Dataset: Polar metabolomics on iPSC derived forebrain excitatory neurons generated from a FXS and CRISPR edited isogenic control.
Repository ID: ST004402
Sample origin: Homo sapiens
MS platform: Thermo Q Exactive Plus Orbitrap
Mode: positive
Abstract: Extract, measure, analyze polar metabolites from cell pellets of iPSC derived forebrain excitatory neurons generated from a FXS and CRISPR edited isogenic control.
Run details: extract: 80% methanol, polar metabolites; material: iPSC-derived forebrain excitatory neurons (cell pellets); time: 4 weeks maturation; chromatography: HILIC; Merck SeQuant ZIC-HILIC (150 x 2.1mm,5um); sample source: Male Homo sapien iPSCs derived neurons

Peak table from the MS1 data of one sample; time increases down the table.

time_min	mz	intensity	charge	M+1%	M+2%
2.06	358.222	3.7e5	-	-	-
2.06	381.286	3.6e5	-	-	-
2.06	302.196	3.0e5	-	-	-
2.06	376.233	2.8e5	-	-	-
2.06	413.176	2.8e5	-	-	-
2.06	141.091	2.7e5	-	-	-
2.06	132.081	2.7e5	-	-	-
2.06	380.228	2.6e5	-	-	-
2.06	344.243	2.5e5	-	-	-
2.06	177.091	2.4e5	-	-	-
2.06	309.148	2.3e5	-	-	-
2.06	332.206	2.1e5	-	-	-
2.06	358.368	2.0e5	-	-	-
2.06	209.117	2.0e5	-	-	-
2.06	485.358	2.0e5	-	-	-
2.06	420.259	1.9e5	-	-	-
2.06	288.180	1.9e5	-	-	-
2.06	416.264	1.8e5	-	-	-
2.06	357.169	1.7e5	-	-	-
2.06	271.190	1.5e5	-	-	-
2.06	269.211	1.5e5	-	-	-
2.06	474.248	1.4e5	-	-	-
2.06	175.148	1.4e5	-	-	-
2.06	127.039	1.1e5	-	-	-
2.06	127.112	1.0e5	-	-	-
2.08	420.201	4.4e5	-	-	-
2.08	209.060	3.8e5	-	-	-
2.08	137.096	3.5e5	-	-	-
2.08	99.081	3.4e5	-	-	-
2.08	227.128	3.1e5	-	-	-
2.08	139.112	2.7e5	-	-	-
2.08	251.164	2.7e5	-	-	-
2.08	492.477	2.2e5	-	-	-
2.08	157.086	1.9e5	-	-	-
2.08	135.117	1.8e5	-	-	-
2.08	171.102	1.7e5	-	-	-
2.08	135.081	1.7e5	-	-	-
2.08	205.122	1.4e5	-	-	-
2.08	71.049	1.2e5	-	-	-
2.11	125.096	4.4e5	-	-	-
2.11	689.558	4.0e5	1	49	-
2.11	675.542	4.0e5	-	-	-
2.11	97.029	4.0e5	-	-	-
2.11	117.535	3.9e5	-	-	-
2.11	211.133	3.8e5	-	-	-
2.11	140.011	3.5e5	-	-	-
2.11	283.154	3.5e5	-	-	-
2.11	167.107	3.4e5	-	-	-
2.11	344.185	3.3e5	-	-	-
2.11	467.322	3.2e5	-	-	-
2.11	117.055	2.8e5	-	-	-
2.11	133.101	2.5e5	-	-	-
2.11	151.112	2.5e5	-	-	-
2.11	181.122	2.1e5	-	-	-
2.11	195.102	1.8e5	-	-	-
2.11	334.222	1.8e5	-	-	-
2.11	297.169	1.7e5	-	-	-
2.11	251.200	1.6e5	-	-	-
2.11	285.169	1.6e5	-	-	-
2.11	71.048	1.4e5	-	-	-
2.13	961.261	4.1e5	-	-	-
2.13	195.138	4.1e5	-	-	-
2.13	127.075	2.9e5	-	-	-
2.13	109.065	2.8e5	-	-	-
2.13	528.308	2.7e5	-	-	-
2.13	239.128	2.7e5	-	-	-
2.13	419.170	2.5e5	-	-	-
2.13	534.524	2.5e5	-	-	-
2.13	221.117	2.2e5	-	-	-
2.13	279.159	1.9e5	-	-	-
2.13	81.070	1.9e5	-	-	-
2.13	298.222	1.8e5	-	-	-
2.13	78.174	1.6e5	-	-	-
2.13	301.164	1.2e5	-	-	-
2.13	137.132	1.2e5	-	-	-
2.15	71.051	4.4e5	-	-	-
2.15	522.356	4.0e5	-	-	-
2.15	544.340	3.2e5	-	-	-
2.15	717.589	2.8e5	-	-	-
2.15	271.154	2.3e5	-	-	-
2.15	448.232	2.2e5	-	-	-
2.15	265.180	2.1e5	-	-	-
2.15	207.138	2.0e5	-	-	-
2.15	185.117	1.7e5	-	-	-
2.15	215.128	1.7e5	-	-	-
2.15	151.148	1.6e5	-	-	-
2.15	131.162	1.6e5	-	-	-
2.15	183.138	1.5e5	-	-	-
2.18	188.128	3.9e5	-	-	-
2.18	296.243	3.3e5	-	-	-
2.18	235.154	3.0e5	-	-	-
2.18	276.180	2.4e5	-	-	-
2.18	518.493	2.4e5	-	-	-
2.18	260.149	2.1e5	-	-	-
2.18	237.148	2.0e5	-	-	-
2.18	165.127	1.8e5	-	-	-
2.18	221.153	1.7e5	-	-	-
2.18	95.050	1.6e5	-	-	-
2.18	193.159	1.6e5	-	-	-
2.20	205.155	4.4e5	-	-	-
2.20	549.543	3.3e5	-	-	-
2.20	454.292	3.2e5	-	-	-
2.20	813.683	2.4e5	1	67	-
2.20	502.498	2.3e5	-	-	-
2.20	253.143	2.2e5	-	-	-
2.20	729.589	2.2e5	-	-	-
2.20	125.060	2.0e5	-	-	-
2.20	257.057	1.9e5	-	-	-
2.20	281.175	1.8e5	-	-	-
2.20	217.122	1.3e5	-	-	-
2.22	218.154	2.3e5	-	-	-
2.22	493.128	2.3e5	-	-	-
2.22	408.187	1.9e5	-	-	-
2.22	255.122	1.5e5	-	-	-
2.22	211.180	1.1e5	-	-	-
2.25	200.164	4.3e5	-	-	-
2.25	336.201	3.9e5	-	-	-
2.25	179.107	3.8e5	-	-	-
2.25	144.102	3.3e5	-	-	-
2.25	139.075	2.8e5	-	-	-
2.25	81.618	2.5e5	-	-	-
2.25	155.107	2.4e5	-	-	-
2.25	290.159	2.3e5	-	-	-
2.25	292.175	2.3e5	-	-	-
2.25	352.233	2.2e5	-	-	-
2.25	197.117	1.9e5	-	-	-
2.25	262.165	1.8e5	-	-	-
2.25	494.324	1.6e5	-	-	-
2.25	192.102	1.6e5	-	-	-
2.25	628.382	1.5e5	-	-	-
2.25	338.217	1.4e5	-	-	-
2.25	243.122	1.4e5	-	-	-
2.25	400.244	1.3e5	-	-	-
2.25	365.207	1.3e5	-	-	-
2.25	191.143	1.1e5	-	-	-
2.25	257.138	9.6e4	-	-	-
2.25	370.355	9.1e4	-	-	-
2.27	101.060	3.2e5	-	-	-
2.27	234.149	2.5e5	-	-	-
2.27	230.248	2.2e5	-	-	-
2.27	131.070	2.2e5	-	-	-
2.27	606.369	1.6e5	-	-	-
2.27	278.160	1.6e5	-	-	-
2.27	608.385	1.5e5	-	-	-
2.27	694.420	1.3e5	-	-	-
2.27	223.118	1.3e5	-	-	-
2.27	538.519	1.2e5	-	-	-
2.27	257.222	1.2e5	-	-	-
2.27	213.148	1.1e5	-	-	-
2.27	272.258	7.9e4	-	-	-
2.30	183.102	3.2e5	-	-	-
2.30	204.138	2.9e5	-	-	-
2.30	186.112	2.6e5	-	-	-
2.30	159.117	2.3e5	-	-	-
2.30	360.201	1.8e5	-	-	-
2.30	124.084	1.7e5	-	-	-
2.30	291.120	1.7e5	-	-	-
2.30	650.897	1.2e5	-	-	-
2.30	83.050	1.1e5	-	-	-
2.30	468.308	1.1e5	-	-	-
2.30	170.096	1.1e5	-	-	-
2.30	286.165	1.0e5	-	-	-
2.30	150.091	9.6e4	-	-	-
2.30	540.330	9.4e4	-	-	-
2.32	220.133	2.1e5	-	-	-
2.32	371.326	1.7e5	-	-	-
2.32	228.085	1.1e5	-	-	-
2.32	584.356	1.0e5	-	-	-
2.32	336.238	9.2e4	-	-	-
2.32	147.065	9.0e4	-	-	-
2.34	198.185	3.6e5	-	-	-
2.34	476.306	3.6e5	-	-	-
2.34	180.175	3.5e5	-	-	-
2.34	208.170	2.5e5	-	-	-
2.34	121.086	2.0e5	-	-	-
2.34	139.123	2.0e5	-	-	-
2.34	289.248	1.7e5	-	-	-
2.34	163.148	1.6e5	-	-	-
2.34	757.554	1.1e5	-	-	-
2.34	260.185	1.0e5	-	-	-
2.37	247.094	3.8e5	-	-	-
2.37	266.172	2.8e5	-	-	-
2.37	240.232	1.7e5	-	-	-
2.37	190.032	1.3e5	-	-	-
2.37	181.159	1.2e5	-	-	-
2.37	190.159	1.1e5	-	-	-
2.37	202.216	9.9e4	-	-	-
2.37	238.199	7.6e4	-	-	-
2.39	182.058	3.2e5	-	-	-
2.39	206.058	3.1e5	-	-	-
2.39	434.180	2.6e5	-	-	-
2.39	462.212	2.0e5	-	-	-
2.39	122.097	1.4e5	-	-	-
2.39	156.138	1.0e5	-	-	-
2.42	197.165	3.2e5	-	-	-
2.42	132.089	6.0e4	-	-	-
2.44	230.175	3.6e5	-	-	-
2.44	266.161	3.1e5	-	-	-
2.44	327.201	1.8e5	-	-	-
2.44	142.086	1.7e5	-	-	-
